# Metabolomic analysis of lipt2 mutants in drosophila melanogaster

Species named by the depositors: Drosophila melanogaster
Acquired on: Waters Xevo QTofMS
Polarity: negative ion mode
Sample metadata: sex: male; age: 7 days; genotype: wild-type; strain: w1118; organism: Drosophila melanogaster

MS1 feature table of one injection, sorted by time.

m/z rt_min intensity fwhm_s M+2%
70.946 4.89 5.1e0 12 -
242.970 4.90 1.0e1 8 -
133.014 4.90 9.1e0 2 -
87.044 4.90 9.1e0 21 -
344.108 4.90 3.0e0 4 -
189.066 4.92 1.4e1 4 -
171.068 4.93 4.1e0 6 -
87.007 4.93 2.0e0 6 -
59.649 4.94 3.0e0 4 -
203.988 4.96 2.0e0 6 -
174.957 4.97 3.0e0 4 -
88.041 5.00 9.1e0 4 -
155.007 5.00 3.0e0 6 -
314.986 5.00 2.0e0 7 -
116.975 5.03 3.0e0 11 -
102.960 5.04 3.0e0 2 -
105.022 5.04 3.0e0 10 -
145.053 5.05 1.3e1 4 -
128.956 5.05 6.1e0 3 -
125.044 5.05 5.1e0 6 -
128.001 5.05 4.1e0 10 -
174.958 5.05 3.0e0 6 -
116.975 5.05 3.0e0 11 -
101.026 5.08 3.0e0 8 -
614.124 5.10 9.1e0 5 -
60.020 5.10 8.1e0 6 -
91.005 5.10 7.1e0 6 -
174.039 5.10 7.1e0 6 -
72.943 5.11 6.1e0 7 -
133.011 5.12 1.0e1 6 -
59.222 5.12 2.0e0 8 -
98.958 5.13 1.4e1 6 -
70.948 5.13 8.1e0 6 -
242.969 5.13 7.9e0 3 -
284.996 5.13 3.0e0 8 -
138.977 5.18 1.5e1 6 -
131.038 5.20 1.0e1 8 -
128.008 5.20 7.1e0 4 -
611.150 5.20 4.1e0 7 -
60.017 5.24 1.0e1 5 -
242.970 5.25 1.4e1 6 -
143.021 5.25 5.1e0 8 -
232.991 5.26 1.3e1 6 -
299.001 5.27 5.1e0 5 -
129.014 5.27 3.0e0 7 -
89.025 5.28 7.1e0 10 -
232.985 5.29 7.1e0 4 -
91.004 5.29 4.1e0 4 -
220.999 5.31 3.0e0 11 -
244.960 5.32 7.1e0 6 -
360.977 5.32 7.1e0 6 -
158.995 5.34 4.1e0 4 -
192.035 5.34 3.0e0 6 -
60.017 5.36 8.1e0 6 -
299.001 5.40 7.1e0 7 -
219.005 5.40 3.0e0 4 -
201.028 5.42 8.1e0 6 -
172.992 5.43 2.0e0 6 -
170.835 5.45 9.1e0 7 -
188.975 5.45 8.0e0 6 -
171.064 5.46 5.1e0 5 -
156.099 5.46 3.0e0 5 -
129.016 5.46 3.0e0 5 -
87.044 5.47 6.1e0 8 -
89.027 5.48 5.1e0 6 -
128.003 5.49 6.1e0 5 -
96.960 5.52 8.9e0 5 -
184.976 5.52 7.5e0 8 -
219.005 5.52 4.1e0 8 -
158.993 5.54 1.0e1 8 -
128.959 5.54 9.9e0 8 -
125.041 5.54 5.1e0 10 -
89.023 5.55 6.1e0 5 -
209.017 5.55 2.0e0 8 -
133.012 5.56 3.0e0 4 -
218.010 5.57 1.4e1 5 -
96.042 5.57 2.0e0 7 -
118.924 5.61 5.1e0 6 -
263.012 5.63 5.1e0 5 -
129.015 5.63 3.0e0 5 -
105.021 5.63 2.0e0 5 -
96.969 5.64 1.1e1 8 -
201.027 5.64 7.9e0 5 -
85.032 5.68 1.0e1 5 -
117.016 5.68 5.1e0 7 -
89.027 5.69 9.1e0 7 -
133.013 5.69 4.1e0 8 -
435.962 5.70 1.4e1 6 -
587.030 5.70 1.3e1 7 -
101.021 5.70 1.2e1 9 -
154.999 5.70 6.2e0 5 -
618.019 5.70 2.1e0 4 -
199.942 5.71 8.7e0 6 -
87.043 5.71 8.1e0 8 -
103.002 5.73 6.1e0 5 -
280.134 5.75 2.0e0 4 -
115.006 5.76 9.1e0 11 -
103.005 5.77 6.1e0 4 -
242.968 5.78 7.1e0 6 -
60.019 5.80 1.0e1 6 -
103.042 5.80 3.0e0 9 -
87.006 5.81 4.1e0 4 -
232.990 5.82 1.4e1 8 -
644.018 5.84 1.1e1 6 -
206.985 5.84 4.1e0 8 -
142.018 5.85 1.1e1 11 -
96.962 5.85 6.1e0 4 -
242.965 5.88 7.1e0 4 -
228.151 5.88 2.0e0 8 -
220.997 5.89 6.1e0 5 -
105.016 5.89 5.1e0 6 -
284.994 5.92 4.1e0 6 -
218.009 5.94 1.1e1 6 -
157.997 5.94 6.1e0 6 -
299.002 5.96 1.0e1 6 -
143.073 5.98 8.2e0 11 -
169.053 5.99 8.1e0 5 -
128.043 6.01 3.0e0 4 -
228.956 6.01 2.0e0 4 -
115.039 6.02 1.1e1 6 -
60.016 6.03 8.4e0 7 -
128.963 6.03 8.3e0 6 -
89.025 6.03 7.9e0 6 -
223.019 6.05 4.1e0 13 -
232.992 6.06 6.1e0 6 -
218.011 6.09 1.0e1 6 -
244.965 6.09 8.1e0 5 -
116.972 6.09 3.0e0 10 -
188.972 6.10 1.3e1 13 -
111.005 6.10 6.1e0 6 -
169.049 6.10 6.1e0 5 -
91.004 6.10 6.1e0 4 -
87.047 6.10 5.7e0 16 -
174.822 6.10 2.0e0 6 -
102.955 6.11 4.1e0 4 -
188.966 6.16 7.1e0 9 -
101.024 6.16 5.1e0 8 -
85.027 6.20 4.1e0 8 -
143.070 6.24 7.1e0 6 -
60.017 6.25 1.0e1 11 -
143.022 6.25 6.5e0 10 -
142.017 6.26 1.4e1 5 -
242.972 6.26 9.1e0 3 -
158.988 6.26 6.9e0 7 -
103.036 6.26 2.0e0 11 -
96.963 6.27 5.1e0 11 -
118.923 6.36 4.1e0 3 -
105.022 6.36 3.0e0 4 -
87.047 6.37 8.1e0 3 -
101.025 6.37 5.1e0 4 -
158.000 6.38 3.0e0 6 -
72.944 6.38 2.0e0 5 -
89.024 6.39 8.1e0 6 -
244.969 6.40 6.1e0 6 -
60.015 6.41 1.2e1 6 -
188.972 6.44 1.3e1 18 -
158.987 6.44 1.0e1 4 -
96.974 6.44 4.8e0 5 -
120.038 6.44 4.1e0 4 -
284.998 6.46 4.1e0 6 -
114.056 6.47 5.1e0 6 -
168.839 6.47 4.1e0 6 -
128.959 6.51 9.1e0 5 -
91.006 6.51 4.1e0 6 -
240.973 6.53 1.3e1 4 -
60.019 6.53 7.2e0 3 -
103.040 6.53 3.0e0 5 -
99.045 6.57 5.1e0 6 -
128.007 6.58 5.1e0 6 -
204.122 6.58 3.0e0 6 -
96.964 6.59 5.1e0 6 -
70.949 6.60 4.1e0 10 -
113.988 6.62 4.1e0 8 -
314.983 6.62 4.1e0 8 -
226.955 6.62 3.0e0 4 -
240.969 6.64 1.2e1 8 -
201.025 6.64 8.1e0 6 -
128.955 6.64 7.1e0 11 -
87.047 6.64 4.1e0 5 -
191.019 6.65 9.1e0 6 -
188.974 6.66 9.1e0 8 -
60.019 6.67 7.0e0 7 -
158.995 6.68 8.1e0 5 -
102.954 6.68 6.1e0 7 -
99.042 6.71 4.1e0 13 -
116.970 6.71 4.1e0 5 -
91.001 6.76 4.1e0 6 -
187.057 6.78 5.1e0 6 -
60.013 6.79 6.1e0 4 -
154.091 6.83 1.3e1 7 -
87.044 6.87 5.1e0 3 -
99.044 6.93 4.1e0 10 -
182.969 6.94 3.0e0 6 -
91.003 6.94 3.0e0 5 -
482.969 6.94 3.0e0 8 -
173.079 6.95 8.1e0 7 -
170.829 6.95 4.1e0 4 -
158.986 6.96 8.9e0 6 -
116.971 6.96 4.1e0 6 -
226.954 6.97 3.0e0 4 -
102.957 6.97 3.0e0 6 -
78.963 6.97 2.0e0 6 -
89.023 6.99 6.1e0 10 -
91.003 6.99 3.0e0 5 -
72.944 6.99 2.0e0 9 -
242.967 7.00 8.0e0 4 -
121.031 7.00 6.6e0 11 -
218.010 7.01 9.1e0 7 -
173.083 7.01 8.1e0 9 -
128.000 7.03 4.1e0 5 -
244.964 7.04 6.1e0 5 -
125.045 7.06 5.1e0 7 -
284.992 7.07 6.1e0 7 -
73.029 7.07 3.0e0 8 -
142.019 7.08 1.1e1 6 -
191.019 7.08 1.0e1 7 -
426.021 7.08 9.1e0 6 -
91.003 7.08 6.1e0 4 -
218.007 7.13 1.1e1 11 -
131.070 7.15 1.1e1 7 -
105.013 7.16 3.0e0 8 -
314.972 7.17 2.0e0 4 -
143.069 7.20 5.1e0 7 -
218.009 7.28 1.1e1 6 -
70.947 7.28 3.0e0 6 -
111.030 7.31 3.0e0 5 -
179.055 7.31 2.0e0 5 -
89.023 7.32 9.1e0 13 -
60.015 7.34 8.1e0 8 -
188.972 7.35 1.4e1 8 -
158.992 7.35 1.3e1 6 -
284.987 7.35 5.1e0 7 -
91.003 7.36 7.1e0 14 -
125.040 7.36 5.1e0 6 -
192.965 7.36 3.1e0 7 -
129.092 7.37 3.0e0 4 -
218.008 7.44 1.1e1 4 -
60.020 7.49 1.0e1 4 -
87.049 7.49 4.1e0 5 -
158.986 7.51 7.1e0 9 -
175.090 7.55 5.1e0 6 -
78.958 7.55 2.0e0 10 -
158.991 7.56 1.0e1 6 -
102.954 7.56 5.1e0 11 -
70.944 7.57 2.0e0 4 -
218.007 7.58 1.4e1 6 -
175.096 7.58 9.1e0 5 -
482.974 7.62 7.1e0 4 -
128.005 7.62 6.7e0 6 -
91.005 7.64 4.1e0 6 -
105.021 7.66 8.1e0 5 -
188.972 7.68 1.2e1 8 -
128.961 7.68 9.1e0 7 -
158.989 7.68 8.1e0 10 -
96.962 7.68 6.1e0 8 -
142.016 7.73 1.2e1 4 -
102.958 7.74 5.1e0 6 -
116.973 7.76 4.1e0 8 -
218.006 7.77 1.2e1 6 -
116.979 7.80 3.0e0 5 -
105.020 7.83 4.1e0 9 -
209.015 7.83 3.0e0 6 -
172.091 7.84 2.0e0 9 -
70.948 7.86 5.1e0 8 -
165.021 7.87 8.0e0 6 -
242.963 7.88 7.0e0 4 -
280.134 7.90 1.0e1 6 -
116.972 7.91 3.8e0 6 -
585.340 7.93 5.1e0 4 -
129.013 7.94 3.0e0 7 -
201.025 7.95 1.1e1 13 -
61.020 7.95 2.0e0 5 -
220.992 7.97 6.1e0 7 -
645.350 7.97 3.0e0 6 -
282.130 7.97 3.0e0 5 -
284.992 8.01 5.1e0 6 -
128.007 8.01 5.1e0 8 -
120.038 8.01 3.0e0 6 -
112.088 8.01 3.0e0 7 -
144.968 8.02 4.1e0 7 -
111.083 8.05 1.2e1 6 -
105.018 8.05 5.1e0 6 -
209.015 8.07 3.0e0 7 -
242.962 8.10 7.1e0 8 -
182.979 8.10 4.1e0 4 -
89.021 8.11 7.1e0 10 -
188.973 8.12 1.1e1 13 -
60.018 8.12 9.1e0 8 -
91.003 8.13 7.1e0 6 -
299.000 8.13 6.1e0 4 -
157.988 8.17 5.2e0 10 -
96.963 8.18 5.1e0 5 -
223.022 8.18 4.1e0 6 -
70.942 8.18 3.0e0 8 -
111.080 8.19 1.0e1 2 -
158.989 8.20 1.2e1 9 -
244.157 8.20 9.1e0 7 -
192.960 8.20 4.1e0 9 -
187.005 8.20 3.0e0 6 -
218.998 8.22 6.1e0 5 -
128.959 8.25 1.0e1 11 -
141.258 8.27 7.1e0 6 -
116.974 8.27 5.1e0 10 -
299.010 8.30 8.1e0 8 -
158.993 8.33 8.1e0 4 -
483.961 8.34 1.0e1 3 -
89.025 8.34 9.1e0 13 -
60.019 8.34 7.1e0 8 -
87.047 8.34 4.5e0 8 -
96.967 8.34 3.0e0 6 -
595.895 8.35 7.1e0 7 -
157.994 8.35 4.1e0 6 -
403.001 8.35 4.1e0 3 -
174.955 8.35 3.0e0 6 -
240.973 8.36 1.1e1 8 -
120.037 8.36 3.0e0 5 -
170.828 8.37 6.1e0 5 -
115.040 8.37 2.0e0 6 -
260.878 8.39 1.1e1 5 -
484.970 8.39 4.1e0 4 -
142.019 8.40 1.5e1 18 -
128.001 8.40 4.1e0 9 -
72.944 8.41 3.0e0 7 -
78.960 8.41 3.0e0 6 -
154.090 8.42 4.1e0 8 -
158.987 8.43 1.1e1 6 -
442.007 8.43 6.1e0 8 -
103.041 8.43 5.3e0 4 -
96.042 8.43 2.0e0 7 -
522.982 8.44 1.2e1 6 -
129.092 8.44 3.0e0 5 -
581.913 8.46 3.0e0 5 -
125.041 8.46 3.0e0 10 -
523.967 8.47 6.1e0 4 -
505.993 8.48 1.3e1 10 -
505.983 8.49 1.0e1 5 -
89.025 8.50 7.1e0 4 -
102.962 8.51 5.1e0 6 -
87.046 8.54 5.1e0 7 -
60.016 8.55 9.1e0 9 -
128.957 8.59 9.1e0 26 -
105.021 8.61 4.1e0 7 -
157.088 8.62 1.4e1 9 -
103.041 8.66 2.0e0 4 -
482.952 8.69 3.0e0 8 -
128.001 8.70 4.1e0 4 -
155.072 8.74 1.0e1 7 -
201.026 8.76 8.1e0 7 -
96.964 8.76 4.1e0 7 -
111.078 8.77 8.1e0 5 -
91.004 8.77 6.1e0 10 -
120.044 8.80 4.1e0 5 -
627.901 8.81 6.1e0 6 -
88.987 8.82 4.1e0 3 -
154.051 8.83 1.4e1 6 -
778.447 8.83 1.3e1 8 -
544.953 8.83 1.2e1 4 -
121.030 8.83 4.1e0 4 -
111.081 8.84 3.0e0 6 -
567.911 8.85 1.5e1 8 -
482.972 8.85 8.1e0 2 -
529.967 8.87 1.1e1 8 -
170.083 8.87 6.1e0 8 -
115.003 8.87 5.1e0 6 -
74.938 8.87 2.0e0 5 -
536.440 8.88 3.0e0 8 -
112.987 8.88 3.0e0 4 -
408.030 8.89 7.1e0 4 -
205.040 8.89 6.1e0 7 -
131.041 8.89 5.1e0 6 -
111.005 8.90 1.4e1 6 -
789.440 8.90 7.1e0 6 -
72.942 8.90 7.1e0 13 -
145.097 8.91 3.0e0 6 -
240.967 8.92 7.1e0 5 -
114.999 8.92 3.0e0 5 -
545.952 8.94 1.1e1 9 -
128.028 8.94 5.1e0 4 -
61.022 8.94 3.0e0 7 -
71.011 8.94 2.0e0 4 -
155.076 8.95 7.1e0 3 -
184.061 8.95 7.1e0 3 -
101.024 8.95 6.0e0 4 -
100.933 8.96 5.1e0 8 -
549.947 8.97 1.4e1 6 -
525.461 8.97 7.1e0 3 -
89.021 8.97 6.1e0 6 -
168.837 8.97 4.1e0 4 -
623.886 8.98 3.0e0 5 -
616.926 8.98 2.0e0 8 -
625.949 8.99 5.7e0 8 -
172.827 8.99 5.6e0 6 -
174.834 9.01 4.1e0 3 -
89.027 9.02 9.1e0 10 -
565.937 9.03 1.0e1 6 -
197.809 9.04 1.2e1 6 -
209.004 9.08 3.0e0 3 -
203.995 9.08 3.0e0 5 -
220.997 9.09 7.1e0 6 -
157.990 9.09 5.1e0 6 -
